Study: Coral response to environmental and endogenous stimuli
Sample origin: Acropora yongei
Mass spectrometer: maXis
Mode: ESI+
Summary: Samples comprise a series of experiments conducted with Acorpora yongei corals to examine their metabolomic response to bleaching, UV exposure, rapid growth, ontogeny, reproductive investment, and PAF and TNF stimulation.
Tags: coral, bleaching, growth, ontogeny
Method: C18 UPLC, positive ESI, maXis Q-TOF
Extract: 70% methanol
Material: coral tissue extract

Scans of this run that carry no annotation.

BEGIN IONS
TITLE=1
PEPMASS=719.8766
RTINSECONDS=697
158.9639 36
200.9514 24
226.9501 100
227.9583 18
243.9390 24
258.9939 20
282.9757 20
308.9665 18
394.8824 20
430.9109 40
END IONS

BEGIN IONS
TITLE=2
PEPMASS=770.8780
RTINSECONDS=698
158.9626 18
216.9257 9
226.9505 100
294.9320 20
295.9482 8
326.9009 8
362.9233 38
363.9144 8
430.9149 20
498.8964 10
END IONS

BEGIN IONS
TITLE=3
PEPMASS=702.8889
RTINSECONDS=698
158.9634 21
226.9510 100
227.9516 11
228.9515 9
294.9383 34
362.9185 22
363.9268 6
430.9232 9
478.8337 7
700.5933 7
END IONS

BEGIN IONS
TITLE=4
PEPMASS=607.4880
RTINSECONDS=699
129.9884 12
167.1540 15
200.9507 100
226.9492 16
240.0521 12
265.9625 14
268.9381 12
336.9267 12
402.3078 13
441.3272 14
END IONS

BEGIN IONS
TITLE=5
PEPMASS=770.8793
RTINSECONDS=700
158.9625 26
213.7586 8
226.9504 100
227.9552 11
294.9387 27
295.9321 9
362.9269 48
430.9128 28
498.9004 13
769.1359 8
END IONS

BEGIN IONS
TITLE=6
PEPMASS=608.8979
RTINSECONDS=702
129.9889 25
132.9653 13
200.9533 100
226.9486 32
311.1438 13
334.2675 11
336.9258 17
406.1205 12
494.5424 12
606.4543 13
END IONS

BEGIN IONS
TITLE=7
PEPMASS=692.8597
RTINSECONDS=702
158.9605 32
200.9555 28
216.9209 53
226.9510 100
284.9135 20
294.9416 33
336.9342 31
352.8874 22
360.9294 23
362.9323 28
END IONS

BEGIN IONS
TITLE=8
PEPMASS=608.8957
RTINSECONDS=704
129.9887 20
164.1531 16
200.9528 100
270.9792 25
294.9516 16
310.9279 15
311.1398 17
327.1517 15
329.2140 15
337.3888 15
END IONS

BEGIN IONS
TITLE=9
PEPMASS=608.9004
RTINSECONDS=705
158.9616 22
200.9524 100
202.9588 14
215.1226 14
226.9495 28
265.9587 13
270.9902 13
336.9263 15
355.0655 20
484.2920 13
END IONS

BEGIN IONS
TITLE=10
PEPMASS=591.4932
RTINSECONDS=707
201.1225 55
252.8724 57
263.1267 56
294.9418 61
317.9132 55
320.8463 60
362.9284 100
394.3000 55
463.4514 62
589.3011 52
END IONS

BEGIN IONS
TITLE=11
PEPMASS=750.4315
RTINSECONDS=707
206.8976 14
297.1298 13
342.8857 15
353.8936 14
394.8891 18
433.2497 12
479.1080 12
709.3826 100
710.3916 24
711.3736 30
END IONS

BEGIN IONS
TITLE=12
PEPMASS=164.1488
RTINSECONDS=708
107.0697 9
118.0625 9
120.0807 28
121.0877 11
132.0827 8
134.0966 85
135.1036 100
146.0983 9
148.1126 10
149.1197 9
END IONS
